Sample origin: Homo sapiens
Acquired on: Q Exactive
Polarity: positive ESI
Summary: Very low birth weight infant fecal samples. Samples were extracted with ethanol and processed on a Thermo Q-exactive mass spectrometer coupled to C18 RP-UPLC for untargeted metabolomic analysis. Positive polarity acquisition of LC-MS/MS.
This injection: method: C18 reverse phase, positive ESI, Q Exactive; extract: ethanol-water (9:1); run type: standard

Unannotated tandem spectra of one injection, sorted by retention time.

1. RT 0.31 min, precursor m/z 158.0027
79.0214	999
81.0172	71
84.9598	293
90.9767	148
95.0855	70
97.0077	172
102.9703	48
106.9920	280
125.0025	515
128.9508	59

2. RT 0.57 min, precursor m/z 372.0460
89.0598	78
90.9768	26
91.0573	38
133.0861	54
232.0735	301
233.0764	35
260.0680	999
261.0715	167
278.0791	45
304.0577	40

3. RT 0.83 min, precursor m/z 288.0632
57.0705	45
90.9767	999
119.0858	73
212.0920	122
220.9349	345
224.0917	126
237.9086	301
242.1025	53
265.9031	66
288.0626	195

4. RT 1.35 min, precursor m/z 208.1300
84.9598	999
87.0441	27
102.9702	193
120.9809	59
125.9863	230
143.9968	477
149.0596	96
162.0073	52
184.9691	50
208.1330	105

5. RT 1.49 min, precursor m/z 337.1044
97.8883	20
202.1230	51
206.1177	189
230.1181	55
337.1047	999

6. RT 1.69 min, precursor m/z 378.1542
188.1068	247
189.1140	32
228.1020	999
229.1052	198
288.1211	179
302.1375	144
303.1425	24
334.1645	35
350.1607	19
378.1544	124

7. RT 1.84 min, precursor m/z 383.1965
80.9482	28
109.8743	28
149.1111	29
164.1081	43
178.0864	999
179.0901	110
181.1098	48
211.8458	28
340.1747	152
383.1964	367

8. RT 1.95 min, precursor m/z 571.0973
146.0688	31
226.0263	14
293.0133	164
294.0161	20
301.0724	999
302.0751	140

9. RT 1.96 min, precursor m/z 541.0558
92.0494	94
108.0444	138
116.0276	38
156.0114	999
157.0149	63
177.9740	10
271.0315	692
272.0339	80

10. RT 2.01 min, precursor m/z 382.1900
131.0342	238
145.0493	136
159.0654	999
164.1073	415
178.0863	106
272.0921	240
304.1185	215
322.1644	121
350.1595	473
382.1860	580

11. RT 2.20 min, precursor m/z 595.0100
91.9837	27
104.8571	27
302.7084	32
307.0006	214
308.0043	178
308.9990	999
310.0027	299
310.9960	61
370.0418	35

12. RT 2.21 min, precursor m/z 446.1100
91.0572	33
140.0680	111
225.1384	72
253.1329	129
254.1414	247
269.1276	70
286.1306	145
358.9878	86
415.1127	106
446.1039	999

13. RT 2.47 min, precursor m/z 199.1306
88.9686	188
106.9920	154
125.0026	297
128.9508	999
135.9455	299
146.9615	599
153.9561	183
158.0032	190
158.9615	468
199.1305	883

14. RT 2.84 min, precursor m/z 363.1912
57.0705	40
90.9766	89
149.0240	33
272.0915	437
273.0949	85
290.1021	999
290.1349	39
291.1056	204
296.2495	17
318.1325	35

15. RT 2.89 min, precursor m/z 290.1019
90.9768	284
95.0856	11
200.1075	64
216.1005	11
220.9348	85
228.1025	72
244.0968	38
272.0917	467
273.0940	85
290.1020	999

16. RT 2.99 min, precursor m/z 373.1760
89.0600	12
90.9768	18
282.0753	171
283.0782	35
299.0745	19
300.0860	999
301.0894	181
328.1177	191
329.1216	45

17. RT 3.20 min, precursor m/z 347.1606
80.9482	75
90.9766	17
167.0561	12
256.0604	424
257.0625	81
274.0709	999
275.0747	145
278.8946	12
302.1015	114
303.1037	12

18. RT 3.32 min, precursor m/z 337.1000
80.9480	59
90.9768	22
226.7501	16
232.9280	63
250.9376	17
307.3020	16
334.9086	16
337.1043	999

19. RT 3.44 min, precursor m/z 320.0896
80.9480	137
90.9765	46
214.1174	37
260.8750	35
320.0894	999

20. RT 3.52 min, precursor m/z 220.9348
58.0656	190
87.0443	49
90.9766	999
119.0494	158
135.0439	35
139.9631	56
158.0121	29
161.0962	28
163.0391	107
178.1227	258

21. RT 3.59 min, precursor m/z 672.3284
268.0966	999
269.0999	156
286.1069	278
287.1101	40
314.1380	399
315.1414	71

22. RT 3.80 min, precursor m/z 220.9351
58.0656	202
73.0288	30
90.9767	999
111.9686	128
119.0493	175
129.9787	29
154.9879	34
157.9738	104
163.0392	55
178.1224	276

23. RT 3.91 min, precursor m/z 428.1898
136.9221	54
154.9321	173
172.9428	541
190.9531	449
323.1195	281
341.1312	999
342.1336	125
346.1403	49
359.1414	63
364.1468	70

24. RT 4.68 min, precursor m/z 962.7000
57.0340	49
59.0496	999
115.0752	536
117.0910	306
136.0110	47
175.1330	93
586.2704	62

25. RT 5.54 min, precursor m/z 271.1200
124.0388	85
135.0031	85
148.0871	75
156.0113	129
162.9979	146
184.8887	999
189.1135	68
230.0906	67
230.1399	840
231.1242	353

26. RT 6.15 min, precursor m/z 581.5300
59.0496	126
279.2799	153
280.2630	409
281.2679	78
281.2951	402
282.2782	999
297.2908	55
299.3057	296
535.5202	149
537.5332	177

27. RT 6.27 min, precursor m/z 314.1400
93.9016	25
149.0597	239
249.8717	26
256.1197	114
268.0966	999
268.1238	45
269.1000	207
272.1510	82
286.1069	452
287.1093	109

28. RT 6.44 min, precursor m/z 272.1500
124.0872	52
149.0713	44
160.9909	33
190.0977	43
230.1402	418
231.0859	48
231.1230	244
232.0692	999
244.9448	38
272.1501	999

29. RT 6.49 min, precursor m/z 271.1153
90.9766	46
135.0021	38
148.0871	40
156.9257	39
162.9979	171
184.8888	48
225.1095	51
230.1402	557
231.1240	208
271.1150	999

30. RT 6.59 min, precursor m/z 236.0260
87.9771	999
104.0085	722
105.0038	456
147.0142	147
148.0093	213
151.0113	325
152.0067	172
168.0380	265
169.0330	312
190.0198	161
